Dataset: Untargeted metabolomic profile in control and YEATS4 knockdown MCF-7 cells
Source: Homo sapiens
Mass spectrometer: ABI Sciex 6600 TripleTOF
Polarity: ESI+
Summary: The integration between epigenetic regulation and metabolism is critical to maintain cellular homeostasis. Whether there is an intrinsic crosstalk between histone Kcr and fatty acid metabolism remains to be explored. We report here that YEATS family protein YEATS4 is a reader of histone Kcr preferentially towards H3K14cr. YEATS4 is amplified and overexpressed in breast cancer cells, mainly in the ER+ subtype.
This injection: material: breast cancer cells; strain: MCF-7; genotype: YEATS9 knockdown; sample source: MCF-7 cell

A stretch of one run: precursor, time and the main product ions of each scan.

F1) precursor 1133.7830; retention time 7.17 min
# LARGE [over 40%]
272.1656 / 470.2495 / 488.2500 / 497.2877 / 568.3335
# MEDIUM [10 to 40%]
174.0456 / 226.1297 / 273.1727 / 297.1608 / 314.9720 / 389.1846 / 431.1998 / 471.2466 / 472.2387 / 498.2942 / 569.3323 / 612.3298 / 699.3916 / 700.3694 / 743.0466 / 771.4274 / 812.4965 / 1128.9269 / 1131.2181 / 1131.3458 / 1131.5065 / 1131.6625 / 1131.7760 / 1132.2205
# SMALL [up to 10%]
244.8873 / 264.1958 / 270.0690 / 489.2536 / 490.2457 / 570.3287 / 583.4966

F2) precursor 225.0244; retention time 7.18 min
# LARGE [over 40%]
70.0679 / 90.0182 / 96.0853
# MEDIUM [10 to 40%]
82.0669 / 83.0002 / 88.0252 / 89.0209 / 98.9889 / 136.0262
# SMALL [up to 10%]
61.0255 / 74.0219 / 77.0188 / 94.0669 / 97.0313 / 101.0154 / 102.0577 / 104.0679 / 109.0362 / 111.0056 / 120.0182 / 122.1041 / 134.0290 / 135.0299 / 139.1335 / 151.1400 / 151.8354 / 153.0969 / 154.0723 / 159.1283 / 160.9310 / 161.0791 / 165.1444 / 180.1537 / 197.0232 / 207.1272 / 208.1924

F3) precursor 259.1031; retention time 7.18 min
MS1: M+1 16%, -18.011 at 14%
# LARGE [over 40%]
104.1124 / 105.1128 / 125.0034
# MEDIUM [10 to 40%]
61.0870 / 84.0457 / 86.0976 / 87.0994 / 90.0208 / 96.0881 / 126.0095 / 178.0960 / 184.0815 / 185.0877
# SMALL [up to 10%]
41.0379 / 46.9433 / 56.0545 / 58.0276 / 60.0839 / 83.0515 / 89.0037 / 98.9889 / 102.0577 / 116.8569 / 130.0516 / 130.9459 / 131.0906 / 134.0388 / 136.0311 / 148.0289 / 167.0988 / 171.0441 / 171.9975 / 179.1008 / 195.0633 / 208.1904 / 209.1873

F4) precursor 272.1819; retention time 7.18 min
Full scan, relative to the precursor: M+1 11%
# LARGE [over 40%]
70.0667
# MEDIUM [10 to 40%]
72.0868 / 75.0289 / 98.0626 / 112.0876 / 116.0728 / 175.1246 / 213.1286 / 255.1534
# SMALL [up to 10%]
43.0563 / 60.0577 / 68.0499 / 85.1029 / 111.0589 / 111.9656 / 115.0892 / 123.0611 / 126.0111 / 130.1013 / 140.0583 / 151.0536 / 153.0691 / 156.0445 / 157.1137 / 158.0947 / 165.9979 / 166.9862 / 167.1243 / 168.0102 / 169.0684 / 170.1080 / 178.9974 / 180.1103 / 195.1242 / 197.0646 / 272.1843

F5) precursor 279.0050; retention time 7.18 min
# LARGE [over 40%]
149.0275
# MEDIUM [10 to 40%]
57.0703 / 201.0520
# SMALL [up to 10%]
81.0364 / 84.0470 / 85.0291 / 86.0338 / 97.0327 / 98.9861 / 121.0303 / 130.0516 / 145.9570

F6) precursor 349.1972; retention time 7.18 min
# LARGE [over 40%]
136.0656 / 137.0674
# MEDIUM [10 to 40%]
97.0313 / 142.0362
# SMALL [up to 10%]
60.0458 / 69.0318 / 70.0656 / 84.0444 / 98.0362 / 119.0395 / 120.0428 / 130.0564 / 147.0883 / 149.0292 / 170.0291 / 171.0827 / 179.0557 / 227.1199 / 233.0632 / 244.1535 / 245.1339 / 262.1623 / 349.1968

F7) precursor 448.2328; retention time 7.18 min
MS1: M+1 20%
# LARGE [over 40%]
448.2328
# MEDIUM [10 to 40%]
112.0549 / 136.0656 / 137.0690 / 147.0832 / 171.0808 / 199.1138 / 241.1346 / 258.1659 / 312.9850 / 344.0320 / 373.1945 / 404.1901
# SMALL [up to 10%]
84.0483 / 85.0770 / 113.0538 / 130.0548 / 142.0379 / 143.1892 / 149.0395 / 157.9957 / 170.0328 / 175.1208 / 179.1384 / 188.0207 / 193.1113 / 198.1255 / 207.1171 / 213.8556 / 216.1243 / 218.1372 / 223.1241 / 227.1199 / 244.1535 / 245.1339 / 250.1230

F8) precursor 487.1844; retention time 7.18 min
# LARGE [over 40%]
97.0313 / 386.0500 / 399.2214 / 416.2444 / 448.2299 / 470.2560
# MEDIUM [10 to 40%]
70.0667 / 84.0251 / 86.1055 / 106.9143 / 111.9969 / 128.0973 / 136.0656 / 139.9985 / 144.0262 / 184.0776 / 211.9014 / 213.1307 / 214.0694 / 229.0365 / 229.1407 / 237.1337 / 243.0546 / 244.1754 / 267.0522 / 272.0985 / 290.2272 / 301.1938 / 308.0840 / 326.1869 / 352.3817 / 354.1277 / 358.1404 / 372.2314 / 394.2416 / 398.2196

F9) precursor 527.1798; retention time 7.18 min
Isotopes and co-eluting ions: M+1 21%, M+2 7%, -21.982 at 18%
# LARGE [over 40%]
527.1805
# SMALL [up to 10%]
70.0667 / 85.0252 / 124.1376 / 126.0552 / 145.0501 / 158.0823 / 163.0632 / 163.1871 / 179.0613 / 186.0622 / 213.1348 / 230.1140 / 267.0223 / 271.0794 / 275.1368 / 305.0107 / 306.0399 / 320.0482 / 320.3827 / 329.7577 / 335.0050 / 336.0295 / 336.3594 / 338.0032 / 344.3135 / 347.1069 / 365.1210 / 388.2290 / 464.3531 / 464.6923 / 467.1222 / 488.2628 / 509.1131 / 509.3033 / 525.5522

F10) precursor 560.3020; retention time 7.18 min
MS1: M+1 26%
# LARGE [over 40%]
560.3015
# SMALL [up to 10%]
70.0656 / 136.0705 / 175.1283 / 242.1221 / 299.0002 / 300.0023 / 348.0842 / 396.9810 / 399.2186 / 405.1994 / 464.9711 / 518.2513 / 525.2655 / 527.1837 / 542.3082 / 543.2807 / 558.5729

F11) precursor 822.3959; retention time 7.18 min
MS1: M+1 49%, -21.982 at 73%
# LARGE [over 40%]
560.2982 / 822.3975
# SMALL [up to 10%]
45.9653 / 65.0112 / 97.0673 / 126.8692 / 149.8091 / 175.1227 / 235.8780 / 279.3043 / 302.0676 / 380.9832 / 401.2063 / 456.2274 / 480.2282 / 530.2828 / 552.6466 / 554.6804 / 556.6249 / 558.0483 / 559.5532 / 560.8072 / 562.0226 / 563.0693 / 564.0168 / 567.4899 / 568.6958 / 579.9853 / 590.1083 / 621.3599 / 624.2850 / 643.3194 / 700.1951 / 729.1073 / 733.3675 / 735.6223

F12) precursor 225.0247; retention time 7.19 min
# LARGE [over 40%]
90.0180 / 96.0866
# MEDIUM [10 to 40%]
70.0678 / 88.0238 / 98.9915 / 136.0293
# SMALL [up to 10%]
44.0542 / 52.0382 / 52.9259 / 56.0524 / 63.0086 / 74.0037 / 79.0560 / 80.0525 / 80.9756 / 82.0706 / 82.9963 / 86.0597 / 87.0678 / 89.0221 / 98.0986 / 101.0096 / 105.0363 / 111.0483 / 113.1164 / 115.1418 / 124.0262 / 134.0320 / 137.1363 / 139.1266 / 143.0191 / 164.0425 / 165.1441 / 182.0466 / 189.9505 / 194.9786

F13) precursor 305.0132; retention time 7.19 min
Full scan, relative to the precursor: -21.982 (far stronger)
# LARGE [over 40%]
142.9519
# MEDIUM [10 to 40%]
70.0643 / 72.0819 / 84.0469 / 88.0383 / 102.0575 / 111.9848 / 112.0934 / 124.9388 / 130.0546 / 136.0621 / 148.0697 / 150.0601 / 203.0553 / 270.0988 / 287.0083
# SMALL [up to 10%]
74.0593 / 83.0052 / 110.0730 / 124.0795 / 127.0526 / 133.0673 / 140.0548 / 141.1079 / 155.0749 / 156.0688 / 158.0414 / 170.0564 / 173.0956 / 174.0844 / 175.1150 / 181.2245 / 184.0869 / 184.9727 / 199.0976 / 214.0752

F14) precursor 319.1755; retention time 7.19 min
# LARGE [over 40%]
84.0830 / 126.0582 / 129.1059 / 150.0584 / 168.0701 / 206.0321
# MEDIUM [10 to 40%]
60.0468 / 85.0432 / 98.0624 / 108.0492 / 109.0287 / 124.9435 / 127.0542 / 130.0931 / 138.0611 / 140.9994 / 142.9536 / 145.0719 / 147.1256 / 175.1187 / 186.0829 / 187.1158 / 204.1402 / 248.0399 / 266.0513 / 284.0589
# SMALL [up to 10%]
50.9039 / 63.9301 / 68.0486 / 80.0525 / 81.0350 / 123.0640 / 128.0685 / 131.0421 / 139.0553 / 144.0732

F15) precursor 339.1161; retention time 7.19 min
# LARGE [over 40%]
72.0831 / 155.0854 / 181.0657
# MEDIUM [10 to 40%]
131.0502 / 153.0689 / 170.0600 / 256.1057
# SMALL [up to 10%]
44.0495 / 85.0419 / 109.0756 / 126.0661 / 130.0546 / 136.0686 / 145.9653 / 154.0755 / 156.0952 / 158.9561 / 165.0249 / 182.0693 / 185.0511 / 191.9644 / 199.0738 / 210.0965 / 211.0244 / 235.0021 / 238.1017 / 239.1003 / 240.1075 / 247.0471 / 257.1165 / 304.0684 / 322.0773

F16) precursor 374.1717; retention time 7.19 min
# LARGE [over 40%]
70.0678
# MEDIUM [10 to 40%]
84.0482 / 115.0875 / 130.0530 / 148.0680 / 155.0819 / 170.0619 / 181.0676 / 199.1115 / 209.0975 / 227.1090 / 241.0862 / 245.1225 / 256.0990 / 259.1057 / 329.1730
# SMALL [up to 10%]
46.0701 / 48.9654 / 102.0618 / 109.0800 / 131.0502 / 131.9559 / 136.0621 / 156.0653 / 157.0730 / 164.1073 / 169.0097 / 172.1133 / 180.0855 / 182.0750 / 197.1077 / 207.1127 / 213.1016 / 230.1264 / 237.1138 / 244.0784

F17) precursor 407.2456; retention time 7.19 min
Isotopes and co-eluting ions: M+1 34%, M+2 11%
# LARGE [over 40%]
70.0654 / 126.0613 / 213.1324 / 310.1912 / 407.2438
# MEDIUM [10 to 40%]
59.0123 / 84.0482 / 98.0638 / 116.0786 / 130.0562 / 132.0447 / 136.0719 / 147.0795 / 150.0704 / 167.1222 / 168.0336 / 170.9703 / 179.8593 / 187.0427 / 195.1297 / 207.8901 / 232.9792 / 261.7888 / 304.9414 / 314.0869 / 347.0199 / 399.7854
# SMALL [up to 10%]
239.2502 / 243.8677 / 244.9443 / 245.0741 / 245.2875 / 246.1952 / 247.0625 / 248.0753 / 292.2678

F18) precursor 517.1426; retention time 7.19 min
# LARGE [over 40%]
136.0670 / 348.0784
# MEDIUM [10 to 40%]
170.0655
# SMALL [up to 10%]
72.0903 / 166.8026 / 186.1328 / 213.1283 / 314.1840

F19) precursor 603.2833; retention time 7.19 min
# LARGE [over 40%]
327.1261
# MEDIUM [10 to 40%]
259.1057 / 348.0862 / 456.1786 / 585.2286
# SMALL [up to 10%]
70.0678 / 72.0819 / 130.0530 / 136.0686 / 147.0847 / 170.0619 / 183.1518 / 189.0972 / 214.0772 / 225.0888 / 227.1175 / 231.1039 / 241.0950 / 273.1167 / 278.9258 / 291.1277 / 309.1426 / 320.9912 / 326.1127 / 344.1591 / 345.1479 / 359.1991 / 374.1692 / 375.1730 / 423.1767 / 440.9691 / 474.2407

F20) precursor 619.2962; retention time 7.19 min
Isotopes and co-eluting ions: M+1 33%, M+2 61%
# LARGE [over 40%]
619.2938
# MEDIUM [10 to 40%]
327.1363 / 603.2344
# SMALL [up to 10%]
70.0643 / 84.0340 / 86.1001 / 158.0856 / 175.1261 / 189.1088 / 213.1324 / 273.9442 / 298.1158 / 308.0958 / 312.1695 / 321.1725 / 359.0393 / 359.1991 / 374.1719 / 375.1784 / 376.9363 / 378.2334 / 391.2219 / 396.9635 / 398.0591 / 407.2552 / 423.0813 / 438.9381 / 456.1666 / 460.9818 / 471.2035 / 478.8057 / 509.7815 / 575.1242 / 601.3237 / 615.9025 / 617.3752

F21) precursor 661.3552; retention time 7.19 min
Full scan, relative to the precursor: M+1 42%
# LARGE [over 40%]
661.3549
# SMALL [up to 10%]
123.0593 / 136.0621 / 179.0403 / 186.2133 / 192.9997 / 208.0725 / 219.0760 / 221.1402 / 234.0508 / 244.9025 / 247.1045 / 251.9909 / 269.1342 / 280.8349 / 298.8369 / 306.1820 / 325.7093 / 343.1274 / 348.0941 / 371.9597 / 400.0664 / 402.0084 / 411.9967 / 415.0432 / 418.7908 / 425.0550 / 428.0592 / 434.3423 / 435.8695 / 439.1972 / 452.2220 / 456.2476 / 456.8272 / 539.0917 / 619.3113

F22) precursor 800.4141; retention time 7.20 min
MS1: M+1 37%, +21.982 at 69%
# LARGE [over 40%]
485.2606 / 661.3405
# MEDIUM [10 to 40%]
207.0096 / 316.1625 / 387.2044 / 529.2921 / 653.3522
# SMALL [up to 10%]
253.2104 / 261.1411 / 267.7596 / 270.0041 / 274.9686 / 293.8990 / 317.6862 / 325.2732 / 325.9250 / 330.2167 / 341.3777 / 343.1795 / 349.9057 / 376.9772 / 397.3472 / 404.2092 / 406.4416 / 412.8986 / 414.2162 / 415.0518 / 425.2173 / 457.2598 / 458.2340 / 463.8891 / 591.7984 / 593.1154 / 611.0328 / 612.8928 / 629.1780

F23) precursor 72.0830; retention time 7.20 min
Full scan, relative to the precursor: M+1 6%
# LARGE [over 40%]
42.0369
# MEDIUM [10 to 40%]
40.9255 / 41.0316 / 46.0416 / 49.4021 / 50.1288 / 50.9702 / 52.9915 / 54.0515 / 55.4867 / 56.0545 / 57.0586 / 57.1818 / 57.9827 / 58.1015 / 58.2773 / 58.4534 / 58.6825 / 58.9013 / 59.4830 / 60.3292 / 60.6966 / 60.8642 / 61.1617 / 61.4147 / 61.6109 / 64.9138 / 67.8865 / 68.9863 / 69.7013 / 70.0667 / 72.0832

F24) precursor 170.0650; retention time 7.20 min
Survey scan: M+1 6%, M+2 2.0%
# LARGE [over 40%]
72.0820
# MEDIUM [10 to 40%]
124.0890
# SMALL [up to 10%]
42.0342 / 44.0505 / 56.0493 / 57.0596 / 70.0667 / 83.0630 / 96.0702 / 97.0784 / 109.0802

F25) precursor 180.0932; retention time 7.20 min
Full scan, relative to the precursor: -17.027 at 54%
# LARGE [over 40%]
72.0832
# MEDIUM [10 to 40%]
124.0922
# SMALL [up to 10%]
41.0370 / 42.0360 / 43.0213 / 45.0373 / 49.9191 / 56.0535 / 56.9641 / 68.0313 / 69.0353 / 70.0656 / 81.0427 / 83.0617 / 84.0857 / 85.0316 / 91.0545 / 93.0609 / 95.0576 / 96.0743 / 97.0825 / 106.0688 / 107.0204 / 109.0831 / 121.0813 / 125.0820 / 130.0997 / 134.0632 / 137.1184 / 138.0547 / 170.0914 / 180.0971

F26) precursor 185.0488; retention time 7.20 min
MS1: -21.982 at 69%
# LARGE [over 40%]
87.1020 / 98.9889
# MEDIUM [10 to 40%]
45.0373 / 46.0397 / 60.0839 / 72.0785 / 83.0655 / 102.9712 / 105.1114 / 112.0102 / 125.0018 / 126.0110 / 167.0752
# SMALL [up to 10%]
43.0554 / 44.0263 / 48.9144 / 57.0543 / 61.0848 / 69.0248 / 80.9719 / 84.0019 / 86.0872 / 94.9371 / 100.9900 / 102.0179 / 111.0618 / 113.1031 / 121.0473 / 136.1689 / 137.0805 / 138.0564 / 139.0787 / 140.0733 / 140.9479 / 156.0023 / 172.0693

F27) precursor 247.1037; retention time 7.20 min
# LARGE [over 40%]
136.0656
# MEDIUM [10 to 40%]
148.0683
# SMALL [up to 10%]
56.0514 / 70.0667 / 84.0470 / 112.0415 / 119.0379 / 174.0790 / 190.0786 / 230.0756

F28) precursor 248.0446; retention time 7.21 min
# LARGE [over 40%]
72.0820
# MEDIUM [10 to 40%]
136.0672
# SMALL [up to 10%]
44.0505 / 70.0667 / 84.0444 / 97.0285 / 137.0674 / 148.0683 / 149.0772

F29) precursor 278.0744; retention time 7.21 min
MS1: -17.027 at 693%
# LARGE [over 40%]
98.9861
# MEDIUM [10 to 40%]
85.0290 / 97.0285
# SMALL [up to 10%]
61.0299 / 69.0365 / 80.9731 / 109.0303 / 116.0137 / 127.0402 / 145.0551

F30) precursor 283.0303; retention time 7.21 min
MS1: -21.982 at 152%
# LARGE [over 40%]
120.9685
# MEDIUM [10 to 40%]
98.9861 / 185.0475
# SMALL [up to 10%]
69.0342 / 80.9731 / 84.0470 / 85.0303 / 91.0411 / 97.0313 / 100.0797 / 116.0137 / 128.0703 / 145.0501 / 180.9771 / 196.1168

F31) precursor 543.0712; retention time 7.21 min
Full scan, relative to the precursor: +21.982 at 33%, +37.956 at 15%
# LARGE [over 40%]
185.0475 / 283.0322
# MEDIUM [10 to 40%]
120.9700
# SMALL [up to 10%]
180.9809 / 265.0143 / 374.1643 / 380.9941 / 428.0598 / 429.0519

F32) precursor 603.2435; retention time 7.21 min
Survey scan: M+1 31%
# LARGE [over 40%]
147.0815 / 327.1317 / 603.2457
# MEDIUM [10 to 40%]
185.0475 / 259.1038 / 273.1194 / 283.0299 / 291.1305 / 585.2363
# SMALL [up to 10%]
120.9716 / 130.0548 / 146.0844 / 162.0741 / 168.0703 / 169.1707 / 199.0741 / 202.0755 / 214.0816 / 225.1039 / 226.0727 / 227.1157 / 241.0910 / 278.9238 / 301.1425 / 304.7849 / 308.7700 / 309.1381 / 345.1406 / 374.1616 / 375.1763 / 423.1773 / 441.1764 / 456.1973 / 456.3083 / 482.9607 / 490.2086

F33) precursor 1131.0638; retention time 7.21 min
# LARGE [over 40%]
272.1726 / 470.2467 / 488.2471 / 497.2942 / 568.3405 / 569.3293
# MEDIUM [10 to 40%]
327.1342 / 371.1800 / 389.1876 / 471.2621 / 489.2569 / 498.3070 / 603.2491 / 699.3807 / 812.4568 / 927.5235 / 1131.0627
# SMALL [up to 10%]
72.0820 / 86.0950 / 196.0676 / 226.1277 / 273.1775 / 297.1610 / 345.1511 / 372.1771 / 375.1654 / 428.2052 / 570.3458 / 603.3734 / 700.3846 / 771.4239 / 822.0106 / 913.4954 / 928.5424 / 929.5148 / 1128.9226

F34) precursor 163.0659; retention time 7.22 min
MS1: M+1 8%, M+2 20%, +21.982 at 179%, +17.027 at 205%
# LARGE [over 40%]
45.0381 / 45.9995 / 47.9616 / 49.9389 / 51.0243 / 53.0518 / 53.8975 / 57.0723 / 62.8993 / 64.9737 / 66.0292 / 67.9697 / 70.0678 / 74.0919 / 75.8772 / 76.8966 / 77.0421 / 78.0420 / 80.0550 / 83.0154 / 85.0289 / 101.0788 / 102.9482 / 104.0376 / 106.0672 / 107.0624 / 108.0491 / 112.0695 / 113.9399 / 114.9096 / 116.9174 / 118.0752 / 119.0285 / 120.0826 / 122.0790 / 136.0423

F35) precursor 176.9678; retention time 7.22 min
# LARGE [over 40%]
70.0678 / 71.0689 / 78.9897 / 158.9614
# MEDIUM [10 to 40%]
44.0504 / 56.0523 / 57.0468 / 60.0239 / 63.0164 / 72.0425 / 74.0072 / 76.9114 / 82.0706 / 85.0470 / 100.0247 / 102.0986 / 113.0745 / 114.0765 / 116.9174 / 117.0922 / 119.0239 / 120.9234 / 121.8773 / 129.0899 / 130.0674 / 131.0903 / 133.8238 / 134.1052 / 136.0866 / 137.1379 / 140.9409 / 142.0174 / 142.8863 / 145.0853 / 149.9413 / 150.8237

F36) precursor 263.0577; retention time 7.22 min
# LARGE [over 40%]
84.0468
# MEDIUM [10 to 40%]
88.0409 / 102.0560 / 116.0362 / 130.0497 / 134.0515
# SMALL [up to 10%]
41.0396 / 46.0281 / 56.0513 / 70.0266 / 71.0630 / 74.0242 / 85.0315 / 86.0975 / 86.9419 / 87.1019 / 98.0290 / 98.9859 / 100.9898 / 103.9932 / 104.8980 / 110.0789 / 110.9802 / 113.0715 / 129.0676 / 132.0204 / 135.0557 / 136.0505 / 139.0619 / 140.0364 / 143.0460 / 148.0662 / 157.0658 / 181.0712 / 184.9707 / 185.9755

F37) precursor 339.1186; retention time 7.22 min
# LARGE [over 40%]
72.0819 / 155.0889 / 170.0636 / 181.0656 / 256.1033
# MEDIUM [10 to 40%]
153.0688 / 182.0730 / 247.0448
# SMALL [up to 10%]
83.0628 / 84.0455 / 88.0409 / 107.0624 / 109.0756 / 116.0362 / 123.0670 / 127.0557 / 127.8538 / 130.0562 / 131.0501 / 133.8644 / 134.0499 / 135.0655 / 136.0686 / 139.0221 / 145.9601 / 154.0824 / 156.0968 / 158.9543 / 177.9512 / 185.0491 / 211.0222 / 212.1240 / 239.1001 / 257.1119 / 304.0633 / 322.0898

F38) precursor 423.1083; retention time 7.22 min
# LARGE [over 40%]
72.0831 / 97.0325 / 130.0513 / 136.0653 / 155.0871 / 170.0709 / 181.0712 / 219.1030 / 246.7687 / 247.0978
# MEDIUM [10 to 40%]
85.0289 / 98.0415 / 123.0515 / 134.0450 / 142.8914 / 145.0515 / 147.0573 / 177.0432 / 187.0349 / 191.0580 / 200.9599 / 202.9491 / 208.2366 / 217.0898 / 229.0871 / 230.0517 / 238.0929 / 239.1001 / 243.0584 / 256.0988 / 257.1119 / 258.1112 / 286.0352 / 308.0586 / 312.2513 / 315.0339

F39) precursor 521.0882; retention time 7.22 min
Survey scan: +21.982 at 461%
# LARGE [over 40%]
98.9873 / 196.9675 / 225.0212 / 261.0524
# MEDIUM [10 to 40%]
127.0431 / 136.0669 / 145.0565 / 163.0700 / 243.0431 / 346.1223 / 359.0205 / 418.1035 / 484.1743
# SMALL [up to 10%]
85.0289 / 89.0631 / 97.0366 / 109.0286 / 114.0450 / 124.0622 / 183.0034 / 190.1092 / 203.0693 / 230.2115 / 246.0716 / 269.9624 / 292.9937 / 295.2762 / 296.1027 / 303.0447 / 306.7256 / 306.8339 / 313.9821 / 336.3432 / 343.0440 / 348.0284 / 349.1724

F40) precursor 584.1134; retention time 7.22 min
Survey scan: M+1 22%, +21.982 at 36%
# LARGE [over 40%]
112.0517 / 324.0728
# SMALL [up to 10%]
97.0325 / 98.9914 / 177.0301 / 306.0467 / 323.0691 / 405.0204
